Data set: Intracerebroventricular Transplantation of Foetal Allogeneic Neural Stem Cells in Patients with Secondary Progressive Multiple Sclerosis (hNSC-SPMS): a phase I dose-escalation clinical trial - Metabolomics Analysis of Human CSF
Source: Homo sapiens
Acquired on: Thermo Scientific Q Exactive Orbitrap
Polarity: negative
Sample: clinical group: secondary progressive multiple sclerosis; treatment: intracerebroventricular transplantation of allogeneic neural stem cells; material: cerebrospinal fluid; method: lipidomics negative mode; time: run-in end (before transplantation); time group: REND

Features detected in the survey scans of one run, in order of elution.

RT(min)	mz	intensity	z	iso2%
1.71	238.1198	8.6e3	-	-
1.72	353.2006	5.9e4	-	-
1.72	313.1647	2.9e4	-	-
1.72	198.1242	1.4e4	-	-
1.72	287.9945	7.8e3	-	-
1.73	459.2030	8.8e4	1	-
1.73	274.1566	1.6e4	-	-
1.73	259.1207	1.2e4	-	-
1.73	183.1020	1.1e4	-	-
1.73	358.9938	9.8e3	-	-
1.73	187.0969	9.1e3	-	-
1.73	215.1400	8.2e3	-	-
1.74	525.2496	5.7e4	-	-
1.74	393.1722	1.4e4	-	-
1.74	237.9925	1.1e4	-	-
1.74	229.1441	1.1e4	-	-
1.74	237.1361	9.9e3	-	-
1.74	298.2475	8.9e3	-	-
1.74	198.0766	8.8e3	-	-
1.74	583.2565	1.2e4	-	-
1.74	354.2038	1.1e4	-	-
1.74	276.1716	1.1e4	-	-
1.75	397.2266	2.9e4	-	-
1.75	395.2442	2.8e4	-	-
1.75	235.1090	8.4e3	-	-
1.76	263.1402	8.9e3	-	-
1.77	239.4458	5.0e4	-	-
1.77	238.6710	4.0e4	-	-
1.77	223.3764	3.8e4	-	-
1.77	401.3022	2.8e4	-	-
1.77	400.9449	2.0e4	-	-
1.77	254.9975	1.1e4	-	-
1.77	296.5092	1.0e4	-	-
1.77	384.9502	1.0e4	-	-
1.77	211.1702	1.0e4	-	-
1.77	421.1870	8.6e3	-	-
1.78	381.0715	9.4e4	1	22
1.78	286.0646	6.5e4	-	-
1.78	287.0622	5.3e4	-	-
1.78	177.0781	2.5e4	-	-
1.78	168.0188	2.4e4	-	-
1.78	367.0557	1.5e4	-	-
1.78	441.2529	1.4e4	-	-
1.78	152.9671	1.4e4	-	-
1.78	397.9453	1.1e4	-	-
1.78	183.1383	9.3e3	-	-
1.78	145.0859	8.3e3	-	-
1.78	252.1604	8.0e3	-	-
1.78	209.0304	1.1e5	-	-
1.78	195.0144	1.4e4	-	-
1.78	243.1966	1.1e4	-	-
1.78	134.0600	8.8e3	-	-
1.78	149.0597	8.0e3	-	-
1.79	243.0601	1.2e4	-	-
1.79	176.9802	1.1e4	-	-
1.79	210.0296	1.0e4	-	-
1.79	237.1359	1.0e4	-	-
1.79	719.3441	9.5e3	-	-
1.79	126.0548	9.5e3	-	-
1.79	173.0924	8.8e3	-	-
1.79	306.1822	7.7e3	-	-
1.80	270.1464	2.5e4	-	-
1.80	478.2528	1.2e4	-	-
1.80	191.1183	1.2e4	-	-
1.80	259.1208	1.1e4	-	-
1.80	264.9520	9.1e3	-	-
1.80	168.1134	9.0e3	-	-
1.80	184.1337	8.3e3	-	-
1.80	307.1589	3.1e4	-	-
1.80	421.2266	1.8e4	-	-
1.80	239.2013	1.2e4	-	-
1.80	144.0556	1.1e4	-	-
1.80	289.1671	9.4e3	-	-
1.80	270.1545	9.3e3	-	-
1.81	323.1897	2.2e4	-	-
1.81	376.0250	1.4e4	-	-
1.81	335.1903	1.2e4	-	-
1.81	283.1556	1.1e4	-	-
1.81	324.1935	1.0e4	-	-
1.81	215.1286	8.8e3	-	-
1.82	377.0040	9.4e4	1	20
1.82	304.9647	2.3e4	-	-
1.82	351.0165	1.2e4	-	-
1.82	231.1431	1.0e4	-	-
1.82	242.0386	8.8e3	-	-
1.83	270.2155	2.1e4	-	-
1.83	225.1494	1.1e4	-	-
1.83	285.0268	9.1e3	-	-
1.83	293.1798	1.2e5	-	-
1.84	445.2001	1.3e4	-	-
1.84	243.1351	1.2e4	-	-
1.84	268.1668	1.1e4	-	-
1.84	197.1177	1.1e4	-	-
1.84	214.0982	9.4e3	-	-
1.85	189.0775	9.6e3	-	-
1.85	333.1385	2.9e4	-	-
1.85	429.3011	2.7e4	-	-
1.85	327.1805	2.6e4	-	-
1.85	140.0818	1.1e4	-	-
1.85	451.0410	1.0e4	-	-
1.85	261.1454	9.3e3	-	-
1.86	271.2282	4.0e4	1	-
1.86	250.1449	2.0e4	-	-
1.86	267.1971	1.0e4	-	-
1.87	208.0974	1.2e4	-	-
1.87	283.1922	8.3e3	-	-
1.87	305.2160	2.0e4	-	-
1.87	196.1085	1.6e4	-	-
1.87	284.1701	1.6e4	-	-
1.87	222.6838	1.4e4	-	-
1.87	761.3911	8.8e3	-	-
1.88	497.0930	3.9e4	-	-
1.88	238.1198	1.0e4	-	-
1.88	277.1562	1.0e4	-	-
1.89	301.0059	1.3e5	1	12
1.89	302.0230	2.1e4	-	-
1.89	252.1354	1.2e4	-	-
1.89	249.1244	1.2e4	-	-
1.89	127.0501	1.1e4	-	-
1.89	212.1403	8.3e3	-	-
1.90	281.0161	1.4e4	-	-
1.90	374.1000	1.4e4	-	-
1.90	499.0722	1.4e4	-	-
1.90	333.2286	1.2e4	-	-
1.90	159.1017	1.1e4	-	-
1.90	242.0385	1.1e4	-	-
1.90	191.1184	9.9e3	-	-
1.90	596.1218	1.0e4	-	-
1.90	162.0187	1.0e4	-	-
1.92	277.1844	6.9e4	-	-
1.92	274.1567	1.2e4	-	-
1.92	405.2860	1.1e4	-	-
1.92	160.0970	1.0e4	-	-
1.92	243.0359	8.4e3	-	-
1.92	498.0936	1.5e4	-	-
1.92	296.5096	1.4e4	-	-
1.92	272.1506	1.3e4	-	-
1.92	243.9532	1.2e4	-	-
1.92	216.1140	1.0e4	-	-
1.92	283.9949	1.0e4	-	-
1.92	198.0766	9.4e3	-	-
1.92	315.0061	9.3e3	-	-
1.92	200.0824	8.2e3	-	-
1.93	337.2060	2.8e4	-	-
1.93	403.2702	1.2e4	-	-
1.93	270.2523	1.0e4	-	-
1.93	206.1294	9.5e3	-	-
1.93	211.1702	9.4e3	-	-
1.93	136.0505	8.8e3	-	-
1.94	248.0798	1.3e4	-	-
1.94	263.1403	1.0e4	-	-
1.94	268.1668	8.8e3	-	-
1.94	581.1040	8.5e3	-	-
1.95	307.1917	1.1e5	1	-
1.95	219.1250	8.0e3	-	-
1.95	227.1076	1.3e4	-	-
1.97	309.1746	1.2e5	1	-
1.97	146.9650	7.3e4	-	-
1.97	391.0198	2.4e4	-	-
1.97	194.9811	1.3e4	-	-
1.97	377.0393	1.2e4	-	-
1.97	247.0314	7.0e4	-	-
1.97	247.0439	5.8e4	-	-
1.97	225.0617	4.9e4	-	-
1.97	164.8206	4.0e4	-	-
1.97	345.0683	2.3e4	-	-
1.97	213.0253	1.8e4	-	-
1.97	376.0248	1.5e4	-	-
1.97	220.9956	1.4e4	-	-
1.98	469.0878	9.7e4	1	-
1.98	387.0976	9.0e4	-	-
1.98	165.2617	8.0e4	-	-
1.98	169.0337	3.7e4	-	-
1.98	133.9848	2.8e4	-	-
1.98	158.0813	2.4e4	-	-
1.98	381.2320	2.0e4	-	-
1.98	253.0753	2.0e4	-	-
1.98	151.9873	1.9e4	-	-
1.98	195.0144	1.9e4	-	-
1.98	156.9800	1.3e4	-	-
1.99	152.9671	6.6e4	-	-
1.99	164.8168	5.4e4	-	-
1.99	210.0705	5.4e4	-	-
1.99	147.0293	3.8e4	-	-
1.99	239.0233	3.2e4	-	-
1.99	168.0189	2.2e4	-	-
1.99	746.1382	2.2e4	-	-
1.99	279.1717	2.2e4	-	-
1.99	209.0929	2.1e4	-	-
1.99	169.0861	2.1e4	-	-
1.99	136.9721	2.0e4	-	-
1.99	169.0159	1.8e4	-	-
1.99	144.1019	1.7e4	-	-
1.99	211.0705	1.5e4	-	-
2.00	279.1638	1.1e5	1	-
2.00	419.0507	1.1e5	1	-
2.00	159.9462	1.0e5	-	-
2.00	226.9866	9.8e4	-	-
2.00	505.0519	9.0e4	-	-
2.00	429.0462	8.8e4	-	-
